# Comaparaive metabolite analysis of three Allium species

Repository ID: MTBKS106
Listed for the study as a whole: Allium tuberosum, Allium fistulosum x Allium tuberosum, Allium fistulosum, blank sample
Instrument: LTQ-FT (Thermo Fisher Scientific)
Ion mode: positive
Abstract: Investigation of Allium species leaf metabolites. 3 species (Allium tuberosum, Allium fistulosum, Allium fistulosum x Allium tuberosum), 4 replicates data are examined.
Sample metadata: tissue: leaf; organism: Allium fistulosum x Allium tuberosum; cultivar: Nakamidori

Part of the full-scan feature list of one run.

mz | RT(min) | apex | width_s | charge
851.256 | 48.56 | 1.4e4 | 35 | -
772.480 | 48.58 | 6.0e4 | 10 | 1
235.183 | 48.60 | 8.1e4 | 7 | -
1066.245 | 48.60 | 5.4e4 | 14 | 3
757.577 | 48.60 | 3.3e4 | 117 | -
796.553 | 48.60 | 1.5e4 | 10 | -
814.528 | 48.63 | 4.9e4 | 13 | 1
249.206 | 48.63 | 2.4e4 | 10 | -
717.232 | 48.63 | 2.1e4 | 41 | -
1079.228 | 48.63 | 1.7e4 | 14 | -
409.755 | 48.63 | 1.6e4 | 15 | -
1066.543 | 48.63 | 1.3e4 | 15 | -
583.417 | 48.67 | 1.4e4 | 11 | -
1147.068 | 48.70 | 2.0e4 | 7 | -
743.196 | 48.70 | 1.5e4 | 15 | -
811.406 | 48.72 | 2.5e4 | 46 | -
464.125 | 48.74 | 2.0e4 | 28 | -
609.314 | 48.74 | 1.6e4 | 12 | -
644.210 | 48.74 | 1.5e4 | 18 | -
371.157 | 48.77 | 1.5e4 | 14 | -
697.456 | 48.77 | 1.5e4 | 6 | -
810.941 | 48.79 | 2.0e4 | 32 | -
371.102 | 48.83 | 2.8e4 | 40 | -
594.159 | 48.86 | 2.0e4 | 49 | -
410.763 | 48.86 | 1.5e4 | 12 | -
1258.724 | 48.88 | 2.5e4 | 11 | -
380.021 | 48.88 | 1.5e4 | 7 | -
756.484 | 48.88 | 1.4e4 | 39 | -
780.591 | 48.90 | 6.4e4 | 86 | 1
464.139 | 48.90 | 4.5e4 | 6 | -
780.610 | 48.90 | 1.8e4 | 14 | -
650.443 | 48.93 | 9.9e4 | 15 | 1
608.395 | 48.93 | 4.2e4 | 18 | -
810.438 | 48.93 | 2.6e4 | 21 | -
1367.854 | 48.93 | 1.9e4 | 14 | -
818.417 | 48.93 | 1.8e4 | 11 | -
864.273 | 48.93 | 1.6e4 | 17 | -
609.294 | 48.95 | 9.4e4 | 42 | -
308.001 | 48.95 | 4.4e4 | 28 | -
1140.700 | 48.95 | 1.9e4 | 97 | -
541.284 | 48.97 | 2.6e4 | 7 | -
280.248 | 48.97 | 1.7e4 | 14 | -
389.113 | 48.97 | 1.7e4 | 25 | -
609.314 | 48.97 | 1.4e4 | 13 | -
381.036 | 49.00 | 4.7e4 | 29 | -
537.160 | 49.00 | 2.1e4 | 24 | -
1159.759 | 49.00 | 1.7e4 | 19 | -
611.159 | 49.00 | 1.7e4 | 92 | -
756.503 | 49.00 | 1.6e4 | 24 | -
1389.844 | 49.02 | 9.9e4 | 147 | -
464.125 | 49.04 | 2.1e4 | 38 | -
780.489 | 49.07 | 3.2e4 | 67 | -
754.478 | 49.07 | 1.9e4 | 18 | -
569.192 | 49.07 | 1.7e4 | 17 | -
345.282 | 49.07 | 1.4e4 | 11 | -
719.440 | 49.09 | 4.3e4 | 10 | -
716.572 | 49.09 | 2.1e4 | 11 | -
519.132 | 49.09 | 1.6e4 | 47 | -
667.165 | 49.09 | 1.4e4 | 59 | -
1139.729 | 49.09 | 1.4e4 | 71 | -
714.474 | 49.11 | 2.8e4 | 31 | -
382.030 | 49.11 | 2.8e4 | 10 | -
1388.779 | 49.14 | 2.2e4 | 47 | -
818.919 | 49.14 | 1.8e4 | 12 | -
641.575 | 49.14 | 1.7e4 | 7 | -
759.563 | 49.14 | 1.4e4 | 17 | -
681.588 | 49.14 | 1.4e4 | 11 | -
702.201 | 49.16 | 1.8e4 | 107 | -
864.272 | 49.16 | 1.7e4 | 14 | -
851.258 | 49.16 | 1.4e4 | 24 | -
309.998 | 49.18 | 4.0e4 | 43 | -
554.168 | 49.18 | 2.4e4 | 13 | 1
628.185 | 49.18 | 2.1e4 | 75 | -
810.607 | 49.18 | 1.4e4 | 18 | -
1124.727 | 49.18 | 1.4e4 | 36 | -
702.474 | 49.21 | 9.2e4 | 15 | 1
311.996 | 49.21 | 1.8e4 | 10 | -
249.207 | 49.23 | 2.2e4 | 18 | -
1389.899 | 49.25 | 1.6e4 | 15 | -
660.427 | 49.27 | 9.1e4 | 18 | 1
810.388 | 49.27 | 2.1e4 | 47 | 2
463.139 | 49.30 | 3.7e4 | 21 | -
382.030 | 49.30 | 2.9e4 | 71 | -
810.372 | 49.32 | 1.5e4 | 13 | -
1123.724 | 49.32 | 1.4e4 | 11 | -
704.226 | 49.32 | 1.3e4 | 21 | -
378.040 | 49.34 | 5.3e4 | 17 | -
811.406 | 49.34 | 2.7e4 | 10 | -
818.418 | 49.34 | 1.8e4 | 26 | -
540.605 | 49.34 | 1.6e4 | 15 | -
609.314 | 49.34 | 1.5e4 | 17 | -
783.502 | 49.34 | 1.5e4 | 33 | -
756.587 | 49.37 | 3.0e4 | 186 | -
810.438 | 49.37 | 2.5e4 | 112 | -
537.160 | 49.37 | 2.2e4 | 32 | -
698.560 | 49.37 | 2.1e4 | 25 | -
783.532 | 49.37 | 1.9e4 | 17 | -
381.037 | 49.39 | 4.2e4 | 15 | -
554.169 | 49.41 | 2.7e4 | 40 | -
520.140 | 49.44 | 3.1e4 | 100 | -
1388.899 | 49.46 | 1.6e4 | 6 | -
818.516 | 49.48 | 2.0e4 | 18 | -
464.125 | 49.48 | 1.5e4 | 6 | -
249.207 | 49.51 | 2.1e4 | 14 | -
409.275 | 49.51 | 1.9e4 | 8 | -
756.488 | 49.51 | 1.8e4 | 35 | -
1389.782 | 49.51 | 1.8e4 | 57 | -
723.147 | 49.51 | 1.5e4 | 17 | -
1111.134 | 49.53 | 3.6e4 | 26 | -
464.125 | 49.53 | 1.9e4 | 6 | -
465.136 | 49.53 | 1.8e4 | 42 | -
812.427 | 49.55 | 1.8e4 | 28 | -
757.592 | 49.55 | 1.6e4 | 119 | -
1068.846 | 49.55 | 1.5e4 | 11 | -
781.579 | 49.58 | 5.5e4 | 73 | -
541.284 | 49.58 | 1.9e4 | 11 | -
1390.911 | 49.58 | 1.6e4 | 71 | -
781.492 | 49.58 | 1.3e4 | 25 | -
779.235 | 49.60 | 1.4e4 | 11 | -
538.158 | 49.62 | 1.9e4 | 29 | -
704.197 | 49.62 | 1.5e4 | 15 | -
1125.654 | 49.62 | 1.4e4 | 13 | -
463.126 | 49.65 | 6.0e4 | 49 | 1
617.423 | 49.65 | 6.0e4 | 31 | 1
602.420 | 49.65 | 5.8e4 | 24 | 1
463.138 | 49.65 | 4.3e4 | 35 | -
371.102 | 49.65 | 2.9e4 | 18 | -
1110.633 | 49.65 | 2.6e4 | 31 | -
540.940 | 49.65 | 1.4e4 | 28 | -
758.563 | 49.67 | 7.4e4 | 154 | -
1111.635 | 49.67 | 3.0e4 | 24 | -
1123.723 | 49.69 | 1.4e4 | 8 | -
594.159 | 49.72 | 1.4e4 | 24 | -
583.417 | 49.74 | 4.6e4 | 14 | 1
758.592 | 49.74 | 1.5e4 | 38 | -
810.884 | 49.74 | 1.5e4 | 66 | -
599.401 | 49.76 | 2.5e4 | 26 | -
378.040 | 49.79 | 5.3e4 | 6 | -
1092.847 | 49.79 | 4.6e4 | 72 | 1
637.409 | 49.79 | 4.4e4 | 11 | -
757.577 | 49.79 | 3.2e4 | 72 | -
441.182 | 49.79 | 2.3e4 | 14 | -
1367.854 | 49.79 | 2.1e4 | 53 | -
465.136 | 49.79 | 1.4e4 | 32 | -
420.260 | 49.81 | 7.4e4 | 10 | -
843.419 | 49.81 | 6.9e4 | 8 | -
623.322 | 49.81 | 6.4e4 | 7 | 2
778.269 | 49.81 | 6.2e4 | 11 | 1
422.208 | 49.81 | 4.4e4 | 7 | -
811.985 | 49.81 | 3.3e4 | 7 | -
1011.484 | 49.81 | 3.3e4 | 10 | 1
282.634 | 49.81 | 3.3e4 | 11 | -
1012.038 | 49.81 | 3.2e4 | 10 | -
487.296 | 49.81 | 2.6e4 | 10 | -
404.242 | 49.81 | 2.2e4 | 8 | -
780.611 | 49.81 | 1.7e4 | 32 | -
757.545 | 49.83 | 6.7e4 | 187 | -
434.276 | 49.83 | 3.9e4 | 10 | -
783.533 | 49.83 | 1.8e4 | 10 | -
602.420 | 49.83 | 1.7e4 | 7 | -
1069.851 | 49.83 | 1.6e4 | 15 | -
810.373 | 49.83 | 1.6e4 | 18 | -
600.404 | 49.83 | 1.5e4 | 10 | -
782.627 | 49.83 | 1.3e4 | 35 | -
756.574 | 49.86 | 7.0e4 | 206 | -
371.102 | 49.86 | 2.9e4 | 17 | -
628.218 | 49.86 | 1.9e4 | 11 | -
249.207 | 49.86 | 1.9e4 | 34 | -
818.419 | 49.86 | 1.9e4 | 24 | -
810.956 | 49.86 | 1.3e4 | 20 | -
611.171 | 49.88 | 9.3e4 | 422 | -
380.038 | 49.88 | 2.5e4 | 25 | -
611.158 | 49.88 | 1.8e4 | 22 | -
760.580 | 49.88 | 1.5e4 | 28 | -
780.637 | 49.88 | 1.3e4 | 13 | -
554.187 | 49.90 | 1.7e4 | 17 | -
376.026 | 49.92 | 1.5e4 | 15 | -
266.233 | 49.95 | 1.4e4 | 24 | -
309.998 | 50.00 | 4.2e4 | 65 | -
609.314 | 50.00 | 1.6e4 | 17 | -
797.167 | 50.00 | 1.5e4 | 8 | -
680.489 | 50.07 | 3.3e4 | 13 | -
619.533 | 50.07 | 2.3e4 | 41 | -
614.487 | 50.07 | 2.1e4 | 14 | -
600.471 | 50.07 | 1.6e4 | 7 | -
538.142 | 50.07 | 1.5e4 | 40 | -
810.606 | 50.09 | 1.5e4 | 57 | 3
520.143 | 50.11 | 2.3e4 | 10 | -
537.160 | 50.11 | 2.2e4 | 24 | -
1139.698 | 50.14 | 3.1e4 | 147 | -
628.185 | 50.14 | 2.4e4 | 24 | -
811.406 | 50.14 | 2.2e4 | 31 | -
787.609 | 50.14 | 1.8e4 | 34 | -
1139.729 | 50.14 | 1.4e4 | 32 | -
1390.854 | 50.16 | 1.0e5 | 179 | 1
465.129 | 50.16 | 9.5e4 | 126 | -
612.170 | 50.16 | 3.8e4 | 314 | -
826.527 | 50.16 | 3.2e4 | 16 | 1
554.168 | 50.16 | 2.6e4 | 17 | -
235.175 | 50.16 | 2.1e4 | 85 | -
464.125 | 50.16 | 1.9e4 | 29 | -
539.140 | 50.16 | 1.4e4 | 25 | -
820.530 | 50.16 | 1.3e4 | 17 | -
610.296 | 50.18 | 3.4e4 | 27 | -
864.272 | 50.18 | 1.5e4 | 17 | -
311.995 | 50.18 | 1.5e4 | 28 | -
445.121 | 50.18 | 1.4e4 | 14 | -
464.142 | 50.18 | 1.3e4 | 35 | -
638.442 | 50.23 | 3.3e4 | 28 | -
1364.777 | 50.23 | 2.6e4 | 34 | -
783.532 | 50.23 | 1.8e4 | 16 | -
556.444 | 50.25 | 2.5e4 | 13 | -
1389.782 | 50.25 | 1.8e4 | 50 | 1
1123.721 | 50.25 | 1.8e4 | 35 | -
608.270 | 50.25 | 1.6e4 | 24 | -
463.126 | 50.28 | 5.1e4 | 24 | 1
784.480 | 50.28 | 1.9e4 | 13 | 1
960.667 | 50.28 | 1.6e4 | 14 | -
619.438 | 50.30 | 6.5e4 | 10 | -
615.407 | 50.30 | 3.9e4 | 44 | 1
667.165 | 50.30 | 1.3e4 | 40 | -
1209.708 | 50.35 | 1.8e4 | 8 | -
1365.780 | 50.37 | 2.2e4 | 30 | -
714.510 | 50.37 | 2.0e4 | 13 | -
925.276 | 50.37 | 1.9e4 | 46 | -
553.263 | 50.37 | 1.5e4 | 8 | -
602.431 | 50.39 | 7.6e4 | 27 | -
308.001 | 50.39 | 4.3e4 | 86 | -
554.168 | 50.39 | 2.5e4 | 16 | -
741.529 | 50.39 | 2.0e4 | 27 | -
810.377 | 50.39 | 1.8e4 | 40 | -
1382.995 | 50.39 | 1.7e4 | 17 | -
465.135 | 50.39 | 1.4e4 | 16 | -
382.030 | 50.42 | 3.2e4 | 28 | -
1140.700 | 50.42 | 2.0e4 | 103 | -
1110.631 | 50.42 | 1.6e4 | 21 | 2
818.918 | 50.44 | 1.8e4 | 8 | -
539.139 | 50.44 | 1.5e4 | 75 | -
1133.750 | 50.47 | 1.6e4 | 60 | -
797.166 | 50.47 | 1.4e4 | 23 | -
1381.987 | 50.47 | 1.4e4 | 14 | -
463.139 | 50.49 | 3.3e4 | 10 | -
512.417 | 50.49 | 2.7e4 | 10 | -
1147.077 | 50.49 | 2.1e4 | 11 | -
611.159 | 50.49 | 2.1e4 | 118 | -
603.435 | 50.49 | 1.8e4 | 16 | -
812.425 | 50.49 | 1.7e4 | 50 | -
463.144 | 50.49 | 1.5e4 | 9 | -
1366.787 | 50.49 | 1.4e4 | 16 | -
601.417 | 50.51 | 3.6e4 | 24 | 1
1094.863 | 50.51 | 3.3e4 | 66 | -
1068.846 | 50.51 | 2.4e4 | 57 | -
864.272 | 50.51 | 2.0e4 | 10 | -
563.469 | 50.51 | 1.5e4 | 16 | -
743.195 | 50.54 | 1.8e4 | 11 | -
554.168 | 50.56 | 2.3e4 | 11 | -
593.160 | 50.58 | 4.7e4 | 323 | 1
371.102 | 50.58 | 3.1e4 | 28 | -
783.548 | 50.58 | 2.9e4 | 20 | -
904.605 | 50.58 | 1.6e4 | 24 | -
816.219 | 50.58 | 1.3e4 | 27 | -
1366.846 | 50.61 | 4.8e4 | 67 | -
1388.892 | 50.61 | 1.5e4 | 16 | -
628.209 | 50.63 | 2.0e4 | 11 | -
780.540 | 50.66 | 1.0e5 | 41 | 1
519.141 | 50.66 | 8.9e4 | 446 | 1
613.168 | 50.66 | 4.1e4 | 153 | -
723.472 | 50.66 | 2.0e4 | 17 | -
1069.850 | 50.66 | 1.8e4 | 33 | -
1101.666 | 50.66 | 1.6e4 | 66 | -
786.605 | 50.68 | 3.7e4 | 108 | 1
702.230 | 50.68 | 1.9e4 | 28 | -
1365.842 | 50.70 | 8.2e4 | 164 | -
783.593 | 50.70 | 3.0e4 | 16 | -
1095.865 | 50.70 | 2.1e4 | 38 | -
781.532 | 50.73 | 3.3e4 | 14 | -
482.406 | 50.73 | 1.8e4 | 11 | -
612.156 | 50.73 | 1.3e4 | 20 | -
1139.729 | 50.80 | 1.5e4 | 45 | -
611.278 | 50.80 | 1.4e4 | 39 | -
519.132 | 50.82 | 2.0e4 | 19 | -
818.918 | 50.82 | 1.7e4 | 9 | -
780.528 | 50.85 | 5.1e4 | 16 | -
539.149 | 50.85 | 4.3e4 | 242 | -
668.179 | 50.85 | 3.5e4 | 185 | -
470.359 | 50.85 | 1.8e4 | 38 | -
541.283 | 50.87 | 2.2e4 | 44 | -
600.413 | 50.87 | 1.5e4 | 14 | -
628.209 | 50.89 | 2.1e4 | 12 | -
629.184 | 50.89 | 1.5e4 | 29 | -
380.037 | 50.92 | 2.5e4 | 12 | -
1139.697 | 50.94 | 2.9e4 | 153 | -
371.102 | 50.94 | 2.7e4 | 53 | 1
521.138 | 50.97 | 2.8e4 | 124 | -
374.204 | 50.97 | 2.5e4 | 12 | -
1124.726 | 50.97 | 1.7e4 | 19 | -
336.327 | 50.99 | 6.2e4 | 7 | -
669.176 | 50.99 | 2.6e4 | 117 | -
537.160 | 50.99 | 2.3e4 | 69 | -
702.202 | 50.99 | 2.2e4 | 78 | -
280.264 | 50.99 | 2.1e4 | 11 | -
1489.016 | 50.99 | 1.8e4 | 16 | -
667.166 | 51.02 | 1.5e4 | 89 | -
776.220 | 51.02 | 1.3e4 | 20 | -
731.437 | 51.04 | 6.9e4 | 25 | 1
381.036 | 51.04 | 3.6e4 | 6 | -
1466.016 | 51.04 | 1.8e4 | 23 | -
609.314 | 51.04 | 1.6e4 | 14 | -
374.706 | 51.04 | 1.5e4 | 13 | -
336.327 | 51.07 | 8.6e4 | 11 | 1
962.616 | 51.07 | 5.1e4 | 14 | 1
1490.019 | 51.07 | 2.2e4 | 16 | 1
850.236 | 51.07 | 1.7e4 | 19 | -
691.471 | 51.07 | 1.5e4 | 17 | -
747.412 | 51.09 | 6.6e4 | 22 | 1
740.498 | 51.09 | 5.0e4 | 20 | -
728.429 | 51.09 | 4.5e4 | 16 | 2
309.998 | 51.09 | 4.1e4 | 24 | -
529.391 | 51.09 | 3.9e4 | 16 | 1
583.417 | 51.09 | 3.2e4 | 11 | 1
732.472 | 51.09 | 2.7e4 | 19 | 1
793.525 | 51.09 | 2.7e4 | 17 | -
1095.865 | 51.09 | 2.1e4 | 5 | -
673.421 | 51.09 | 1.7e4 | 22 | -
763.981 | 51.09 | 1.4e4 | 13 | -
610.296 | 51.12 | 3.2e4 | 11 | -
726.466 | 51.12 | 2.8e4 | 19 | 1
779.509 | 51.12 | 2.6e4 | 20 | -
792.248 | 51.12 | 1.6e4 | 37 | -
792.445 | 51.12 | 1.5e4 | 40 | -
1095.245 | 51.12 | 1.5e4 | 19 | -
1317.738 | 51.15 | 1.0e5 | 22 | 1
1084.491 | 51.15 | 4.0e4 | 23 | 1
1164.647 | 51.15 | 4.0e4 | 25 | 2
1465.012 | 51.15 | 3.1e4 | 17 | -
1075.316 | 51.15 | 1.4e4 | 30 | -
810.874 | 51.15 | 1.3e4 | 24 | -
374.204 | 51.18 | 4.1e4 | 19 | -
709.456 | 51.18 | 3.0e4 | 13 | 1
732.566 | 51.18 | 2.6e4 | 22 | 1
726.497 | 51.18 | 2.3e4 | 25 | -
741.501 | 51.18 | 2.1e4 | 16 | -
685.190 | 51.20 | 4.4e4 | 363 | -
555.185 | 51.20 | 2.3e4 | 99 | -
615.407 | 51.23 | 3.1e4 | 25 | -
1088.330 | 51.23 | 1.3e4 | 22 | -
381.036 | 51.25 | 4.3e4 | 25 | -
815.218 | 51.25 | 2.6e4 | 31 | -
380.037 | 51.25 | 2.2e4 | 8 | -
1124.726 | 51.25 | 2.0e4 | 28 | -
702.539 | 51.25 | 1.7e4 | 14 | -
703.445 | 51.25 | 1.6e4 | 12 | -
617.423 | 51.28 | 8.6e4 | 26 | 1
601.428 | 51.28 | 4.8e4 | 17 | 1
738.483 | 51.28 | 2.8e4 | 12 | -
743.439 | 51.28 | 1.6e4 | 17 | -
1329.740 | 51.28 | 1.3e4 | 8 | -
628.218 | 51.28 | 1.3e4 | 31 | -
721.456 | 51.30 | 5.6e4 | 17 | 1
600.414 | 51.30 | 1.6e4 | 23 | -
704.213 | 51.33 | 5.6e4 | 139 | -
519.132 | 51.33 | 1.8e4 | 54 | -
382.030 | 51.36 | 3.1e4 | 82 | -
618.432 | 51.36 | 2.7e4 | 28 | -
890.238 | 51.36 | 1.5e4 | 63 | -
756.509 | 51.36 | 1.4e4 | 8 | -
1139.622 | 51.38 | 5.3e4 | 176 | 1
783.560 | 51.38 | 3.1e4 | 36 | -
810.940 | 51.38 | 1.9e4 | 66 | -
641.574 | 51.38 | 1.4e4 | 25 | -
308.001 | 51.41 | 4.6e4 | 37 | -
1140.700 | 51.41 | 1.8e4 | 26 | -
818.919 | 51.43 | 1.4e4 | 15 | -
236.181 | 51.46 | 1.3e4 | 18 | -
693.235 | 51.48 | 4.5e4 | 11 | -
553.263 | 51.48 | 1.8e4 | 26 | -
554.187 | 51.48 | 1.6e4 | 18 | -
1141.667 | 51.51 | 8.2e4 | 334 | -
677.261 | 51.51 | 2.9e4 | 8 | -
655.279 | 51.51 | 2.7e4 | 11 | -
780.527 | 51.51 | 2.6e4 | 11 | -
930.620 | 51.51 | 2.0e4 | 18 | -
810.875 | 51.51 | 1.4e4 | 23 | -
379.044 | 51.51 | 1.3e4 | 26 | -
951.573 | 51.53 | 2.1e4 | 20 | -
751.539 | 51.53 | 1.4e4 | 20 | -
701.400 | 51.56 | 2.4e4 | 85 | 1
628.185 | 51.58 | 3.3e4 | 118 | -
1495.670 | 51.58 | 1.4e4 | 9 | -
594.158 | 51.61 | 1.9e4 | 75 | -
658.512 | 51.61 | 1.6e4 | 21 | -
811.406 | 51.66 | 2.6e4 | 32 | -
1142.667 | 51.69 | 3.0e4 | 146 | -
1147.081 | 51.69 | 1.7e4 | 8 | -
810.373 | 51.69 | 1.5e4 | 52 | -
378.040 | 51.71 | 5.1e4 | 47 | -
1254.545 | 51.71 | 1.8e4 | 43 | -
595.157 | 51.71 | 1.6e4 | 25 | -
1201.200 | 51.71 | 1.3e4 | 22 | -
625.278 | 51.71 | 1.3e4 | 23 | -
